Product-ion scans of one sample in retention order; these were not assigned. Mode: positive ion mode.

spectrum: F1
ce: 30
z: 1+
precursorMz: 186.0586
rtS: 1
mz: [186.0588, 106.0655, 168.0483, 93.0576, 84.9599]
intensity: [999, 64, 19, 12, 5]

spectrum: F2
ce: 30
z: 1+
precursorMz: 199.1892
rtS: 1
mz: [199.1894, 74.0966]
intensity: [999, 13]

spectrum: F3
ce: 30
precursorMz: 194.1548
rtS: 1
mz: [194.1546, 135.0446, 98.0603]
intensity: [999, 66, 10]

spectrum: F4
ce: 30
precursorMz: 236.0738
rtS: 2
mz: [219.0481, 104.0710, 141.0011, 236.0721, 199.8242]
intensity: [999, 422, 271, 114, 53]

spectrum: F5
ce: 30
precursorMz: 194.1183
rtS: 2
mz: [194.1205, 135.0446, 98.0602]
intensity: [999, 390, 54]

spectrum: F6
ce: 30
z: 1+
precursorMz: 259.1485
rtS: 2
mz: [190.2282, 107.1084, 224.2212]
intensity: [999, 961, 907]

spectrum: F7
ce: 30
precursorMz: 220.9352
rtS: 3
mz: [90.9770, 186.1238, 205.9277]
intensity: [999, 21, 21]

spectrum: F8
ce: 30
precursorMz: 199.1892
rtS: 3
mz: [199.1894, 74.0966]
intensity: [999, 9]

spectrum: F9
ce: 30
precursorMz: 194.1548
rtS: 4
mz: [194.1546, 135.0445, 98.0604]
intensity: [999, 63, 8]

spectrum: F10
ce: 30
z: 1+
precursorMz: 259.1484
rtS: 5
mz: [202.3056, 129.5283, 166.7074, 135.9245, 217.1677]
intensity: [999, 800, 795, 760, 718]

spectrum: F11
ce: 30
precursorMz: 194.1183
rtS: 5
mz: [194.1198, 135.0446, 98.0603]
intensity: [999, 341, 49]

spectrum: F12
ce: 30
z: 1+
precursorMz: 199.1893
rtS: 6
mz: [199.1895, 74.0967, 83.0860]
intensity: [999, 12, 9]

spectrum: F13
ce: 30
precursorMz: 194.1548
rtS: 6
mz: [194.1547, 135.0445, 98.0604]
intensity: [999, 67, 10]

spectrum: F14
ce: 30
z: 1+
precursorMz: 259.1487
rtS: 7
mz: [202.5278, 92.5952, 118.6158, 182.0449, 145.4458, 73.1835, 106.5694, 80.9480, 75.4593]
intensity: [999, 883, 814, 806, 772, 751, 744, 743, 692]

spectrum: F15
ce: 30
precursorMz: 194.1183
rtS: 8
mz: [194.1202, 135.0446, 98.0602]
intensity: [999, 319, 46]

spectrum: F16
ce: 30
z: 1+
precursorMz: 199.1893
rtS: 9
mz: [199.1894, 74.0967]
intensity: [999, 10]

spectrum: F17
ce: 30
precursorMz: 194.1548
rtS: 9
mz: [194.1546, 135.0445, 98.0602]
intensity: [999, 73, 8]

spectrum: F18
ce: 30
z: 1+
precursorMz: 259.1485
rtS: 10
mz: [201.7780, 126.8498, 181.0804]
intensity: [999, 882, 823]

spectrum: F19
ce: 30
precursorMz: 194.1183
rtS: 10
mz: [194.1202, 135.0445]
intensity: [999, 349]

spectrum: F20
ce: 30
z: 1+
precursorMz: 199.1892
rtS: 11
mz: [199.1894, 74.0965]
intensity: [999, 12]

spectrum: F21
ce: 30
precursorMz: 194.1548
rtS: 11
mz: [194.1546, 135.0446]
intensity: [999, 64]

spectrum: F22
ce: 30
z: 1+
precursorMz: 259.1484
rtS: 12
mz: [201.5170, 87.8894, 100.7826, 247.0920, 98.4211, 96.4792]
intensity: [999, 571, 531, 523, 489, 449]

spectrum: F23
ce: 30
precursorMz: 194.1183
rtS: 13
mz: [194.1197, 135.0445, 98.0600]
intensity: [999, 331, 52]

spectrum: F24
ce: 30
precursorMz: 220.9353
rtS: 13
mz: [90.9770, 142.9967, 184.8125]
intensity: [999, 31, 22]

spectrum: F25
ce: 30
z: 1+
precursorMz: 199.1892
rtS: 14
mz: [199.1894, 74.0966]
intensity: [999, 12]

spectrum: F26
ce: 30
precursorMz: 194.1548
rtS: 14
mz: [194.1546, 135.0445, 98.0602]
intensity: [999, 71, 10]

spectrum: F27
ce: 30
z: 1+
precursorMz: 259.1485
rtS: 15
mz: [202.5132, 162.5110, 150.8168, 122.4028, 220.4767, 156.2757, 71.1033, 220.5719, 129.4634]
intensity: [999, 889, 865, 856, 838, 795, 762, 760, 721]

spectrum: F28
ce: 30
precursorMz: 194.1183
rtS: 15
mz: [194.1203, 135.0444, 98.0603]
intensity: [999, 419, 67]

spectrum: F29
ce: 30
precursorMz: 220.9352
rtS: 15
mz: [90.9770, 142.9967]
intensity: [999, 25]

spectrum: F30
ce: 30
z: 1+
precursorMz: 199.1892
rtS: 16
mz: [199.1893, 74.0966]
intensity: [999, 12]

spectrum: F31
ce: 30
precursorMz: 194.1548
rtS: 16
mz: [194.1546, 135.0445, 98.0602]
intensity: [999, 75, 11]

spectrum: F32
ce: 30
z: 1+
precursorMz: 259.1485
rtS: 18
mz: [201.7676, 201.7864, 113.0882]
intensity: [999, 837, 680]

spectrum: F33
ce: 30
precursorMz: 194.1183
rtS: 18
mz: [194.1200, 135.0444, 98.0602]
intensity: [999, 379, 69]

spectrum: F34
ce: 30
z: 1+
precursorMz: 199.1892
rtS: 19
mz: [199.1894, 74.0966]
intensity: [999, 9]

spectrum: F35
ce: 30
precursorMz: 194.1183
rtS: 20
mz: [194.1196, 135.0445, 98.0604]
intensity: [999, 360, 58]

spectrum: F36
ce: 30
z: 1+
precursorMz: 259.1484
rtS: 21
mz: [201.0235, 135.6020, 104.4680, 112.8382, 97.8398, 94.9729]
intensity: [999, 731, 647, 622, 609, 607]

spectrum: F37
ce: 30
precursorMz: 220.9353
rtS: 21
mz: [90.9769]
intensity: [999]

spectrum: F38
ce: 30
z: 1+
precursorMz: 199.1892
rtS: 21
mz: [199.1894, 74.0966]
intensity: [999, 10]

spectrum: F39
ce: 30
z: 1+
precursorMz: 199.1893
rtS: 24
mz: [199.1894, 74.0964]
intensity: [999, 13]

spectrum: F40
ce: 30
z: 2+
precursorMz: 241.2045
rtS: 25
mz: [342.2651, 241.2044, 123.1173, 81.0702, 140.1438, 343.2675, 84.0811, 95.0858, 464.3738]
intensity: [999, 829, 437, 173, 116, 106, 95, 34, 31]

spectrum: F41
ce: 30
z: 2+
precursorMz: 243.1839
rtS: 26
mz: [102.0917, 243.1841, 193.1393, 302.1975, 123.1172, 345.2401, 202.1087, 106.9511, 85.0651, 81.0700, 424.3096, 215.1531, 173.1230, 193.6405, 143.0947, 103.0944, 164.6107, 324.2188]
intensity: [999, 944, 714, 523, 381, 218, 170, 145, 106, 90, 88, 85, 79, 75, 30, 30, 28, 28]

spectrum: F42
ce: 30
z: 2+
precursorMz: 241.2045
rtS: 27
mz: [342.2652, 241.2046, 123.1172, 81.0702, 140.1439, 343.2677, 84.0811, 95.0859, 464.3757, 342.2263]
intensity: [999, 855, 456, 194, 144, 100, 83, 41, 41, 20]

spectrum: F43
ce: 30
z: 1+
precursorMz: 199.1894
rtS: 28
mz: [199.1894, 196.7743, 74.0966]
intensity: [999, 14, 11]

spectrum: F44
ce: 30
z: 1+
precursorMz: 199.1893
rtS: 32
mz: [199.1895, 74.0966]
intensity: [999, 13]

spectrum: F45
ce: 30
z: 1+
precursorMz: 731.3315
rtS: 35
mz: [313.1558, 299.1395]
intensity: [999, 32]

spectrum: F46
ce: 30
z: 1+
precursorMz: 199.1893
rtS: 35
mz: [199.1894, 74.0967, 100.0758]
intensity: [999, 11, 7]

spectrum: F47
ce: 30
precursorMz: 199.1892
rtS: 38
mz: [199.1893, 74.0966]
intensity: [999, 11]

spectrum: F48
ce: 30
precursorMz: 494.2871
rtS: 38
mz: [494.2873, 414.2993, 207.8431, 471.0011, 263.7608, 82.9029]
intensity: [999, 51, 8, 8, 8, 6]

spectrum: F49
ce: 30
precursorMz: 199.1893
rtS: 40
mz: [199.1893, 74.0966]
intensity: [999, 11]

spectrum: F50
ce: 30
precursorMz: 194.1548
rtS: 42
mz: [194.1547, 135.0446, 98.0605, 84.0447]
intensity: [999, 61, 10, 5]

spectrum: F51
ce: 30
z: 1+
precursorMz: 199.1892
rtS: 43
mz: [199.1894, 74.0966]
intensity: [999, 12]

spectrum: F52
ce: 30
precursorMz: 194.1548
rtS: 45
mz: [194.1546, 135.0444, 98.0606]
intensity: [999, 60, 8]

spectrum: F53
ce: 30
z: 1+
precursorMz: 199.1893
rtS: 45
mz: [199.1893, 196.6254, 74.0967]
intensity: [999, 13, 13]

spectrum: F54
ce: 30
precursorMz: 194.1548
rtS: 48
mz: [194.1546, 135.0444, 98.0605]
intensity: [999, 61, 8]

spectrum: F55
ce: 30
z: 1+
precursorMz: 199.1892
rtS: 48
mz: [199.1894, 74.0964]
intensity: [999, 9]

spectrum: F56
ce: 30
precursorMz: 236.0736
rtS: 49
mz: [219.0488, 104.0709, 141.0006, 236.0739, 99.1075]
intensity: [999, 627, 255, 118, 73]

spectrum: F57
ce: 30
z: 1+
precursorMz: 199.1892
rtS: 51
mz: [199.1894, 74.0966]
intensity: [999, 10]

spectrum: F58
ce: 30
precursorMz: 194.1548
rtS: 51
mz: [194.1546, 135.0445, 98.0598]
intensity: [999, 66, 7]

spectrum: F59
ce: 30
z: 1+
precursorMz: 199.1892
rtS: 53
mz: [199.1893, 74.0965]
intensity: [999, 12]

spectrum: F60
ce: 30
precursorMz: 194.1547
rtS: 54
mz: [194.1545, 135.0444, 98.0600]
intensity: [999, 66, 11]

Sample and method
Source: Homo sapiens
MS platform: Thermo Q Exactive Plus Orbitrap
Sample: material: jejunum lumen supernatant; time: time point 3; method: CSH, positive mode; factor: Time point 3
Dataset: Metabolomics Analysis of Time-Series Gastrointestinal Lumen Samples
